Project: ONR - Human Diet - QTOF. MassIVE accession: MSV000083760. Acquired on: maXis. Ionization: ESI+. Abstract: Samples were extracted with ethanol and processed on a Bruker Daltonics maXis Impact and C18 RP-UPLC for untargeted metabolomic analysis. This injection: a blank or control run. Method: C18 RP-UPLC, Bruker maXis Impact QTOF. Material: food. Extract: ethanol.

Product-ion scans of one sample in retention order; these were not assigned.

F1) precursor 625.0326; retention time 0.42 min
Peak m/z   Height
=====================
622.0285   1000
623.0314   176
540.0060   114
477.9893   38
558.0162   36

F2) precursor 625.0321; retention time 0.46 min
Peak m/z   Height
=====================
622.0292   1000
623.0318   177
540.0068   121
477.9890   51
558.0167   40

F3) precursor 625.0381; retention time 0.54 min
Peak m/z   Height
=====================
622.0287   1000
623.0315   178
540.0061   107
477.9880   49
558.0170   35

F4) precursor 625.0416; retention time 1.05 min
Peak m/z   Height
=====================
622.0284   1000
623.0327   174
540.0056   112
477.9901   40
558.0177   37

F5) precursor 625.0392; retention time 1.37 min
Peak m/z   Height
=====================
622.0285   1000
623.0319   188
540.0060   113
477.9879   48
558.0167   36

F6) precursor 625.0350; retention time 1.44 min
Peak m/z   Height
=====================
622.0292   1000
623.0326   175
540.0065   121
477.9894   46
558.0168   36

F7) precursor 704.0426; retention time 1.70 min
Peak m/z   Height
=====================
644.0088   1000
645.0132   113
602.0170   69
685.9782   50

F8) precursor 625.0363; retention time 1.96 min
Peak m/z   Height
=====================
622.0285   1000
623.0312   170
540.0060   123
477.9897   42

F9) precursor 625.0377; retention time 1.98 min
Peak m/z   Height
=====================
622.0287   1000
623.0316   175
540.0056   106
477.9898   41
558.0167   40
393.9701   33

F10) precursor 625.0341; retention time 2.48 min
Peak m/z   Height
=====================
622.0287   1000
623.0315   169
540.0067   122
477.9898   46
558.0166   40

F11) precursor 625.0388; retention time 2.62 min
Peak m/z   Height
=====================
622.0289   1000
623.0317   170
540.0063   108
477.9881   51
558.0162   36

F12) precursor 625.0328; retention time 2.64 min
Peak m/z   Height
=====================
622.0287   1000
623.0318   175
540.0054   125
477.9898   46
558.0161   41
393.9701   31

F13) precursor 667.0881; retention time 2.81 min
Peak m/z   Height
=====================
622.0278   1000
623.0291   156
540.0046   116
624.0327   34

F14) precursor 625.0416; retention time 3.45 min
Peak m/z   Height
=====================
622.0287   1000
623.0317   181
540.0065   112
477.9900   44
558.0189   41

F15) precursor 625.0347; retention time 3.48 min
Peak m/z   Height
=====================
622.0286   1000
623.0324   168
540.0059   104
477.9904   46

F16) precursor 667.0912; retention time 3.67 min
Peak m/z   Height
=====================
622.0291   1000
623.0323   162
540.0031   119
624.0368   51

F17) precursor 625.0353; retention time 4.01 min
Peak m/z   Height
=====================
622.0287   1000
623.0321   181
540.0060   120
477.9884   39
558.0164   38

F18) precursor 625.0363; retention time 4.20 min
Peak m/z   Height
=====================
622.0287   1000
623.0311   186
540.0054   107
477.9890   40
558.0153   34

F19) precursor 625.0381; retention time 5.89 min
Peak m/z   Height
=====================
622.0287   1000
623.0316   178
540.0056   118
477.9896   46
558.0179   39

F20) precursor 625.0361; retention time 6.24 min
Peak m/z   Height
=====================
622.0288   1000
623.0317   182
540.0066   111
477.9886   44
558.0152   35

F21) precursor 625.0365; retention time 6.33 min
Peak m/z   Height
=====================
622.0289   1000
623.0312   173
540.0065   113
477.9901   39
558.0156   36

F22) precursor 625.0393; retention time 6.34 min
Peak m/z   Height
=====================
622.0290   1000
623.0320   179
540.0062   115
558.0163   39
477.9891   34

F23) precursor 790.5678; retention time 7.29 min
Peak m/z   Height
=====================
184.0737   1000
603.5395   411
605.5508   245
731.5048   168
185.0805   118
606.5644   112
604.5458   104
146.9815   99
732.4898   94
125.0007   81
790.5793   74
607.4820   55

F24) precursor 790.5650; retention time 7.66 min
Peak m/z   Height
=====================
184.0730   1000
603.5364   294
605.5510   170
604.5372   148
790.5737   135
731.5012   116
606.5569   77
732.5000   55
185.0776   48
146.9809   47
586.5220   39
86.0981    37
787.6036   37
124.9998   34

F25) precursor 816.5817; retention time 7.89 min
Peak m/z   Height
=====================
184.0740   1000
629.5511   379
630.5576   193
757.5165   136
631.5660   115
185.0758   114
146.9832   107
758.5146   92
86.0978    90
632.5763   80
753.5752   80
816.5789   77
694.5126   57
755.5022   54
633.5138   49
109.1010   46
628.5344   46
755.6097   46

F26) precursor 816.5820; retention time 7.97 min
Peak m/z   Height
=====================
184.0737   1000
629.5519   293
630.5556   157
816.5858   127
185.0758   111
758.5122   102
146.9807   87
631.5662   86
757.5060   85
186.0791   59
208.0008   53
633.5200   50
123.1167   47
695.5152   46
635.5247   42

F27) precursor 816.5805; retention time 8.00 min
Peak m/z   Height
=====================
184.0735   1000
629.5483   348
630.5546   213
757.5150   156
185.0752   113
632.5690   105
816.5859   100
753.5920   92
694.5156   83
631.5588   77
146.9811   75
570.5203   72
758.5165   55
571.5299   53
85.1037    53
208.0006   52
759.5266   51
633.5215   47

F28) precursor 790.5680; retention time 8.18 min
Peak m/z   Height
=====================
184.0735   1000
603.5366   177
605.5489   134
731.4969   90
185.0762   87
604.5400   66
790.5746   58
606.5527   57
732.5009   50
146.9822   40

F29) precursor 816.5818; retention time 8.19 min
Peak m/z   Height
=====================
184.0734   1000
629.5527   277
630.5499   120
185.0781   112
757.5140   106
146.9823   78
631.5648   68
753.5885   64
186.0784   54
816.5845   51
694.5159   50
758.5136   49
813.6009   41
86.0969    41
632.5762   34
759.5312   34
754.5914   32
755.6080   31

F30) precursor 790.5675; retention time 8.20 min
Peak m/z   Height
=====================
184.0738   1000
603.5357   209
605.5514   127
185.0766   92
731.4909   81
606.5531   77
604.5363   69
790.5718   68
146.9825   60
86.0958    39
732.5038   35
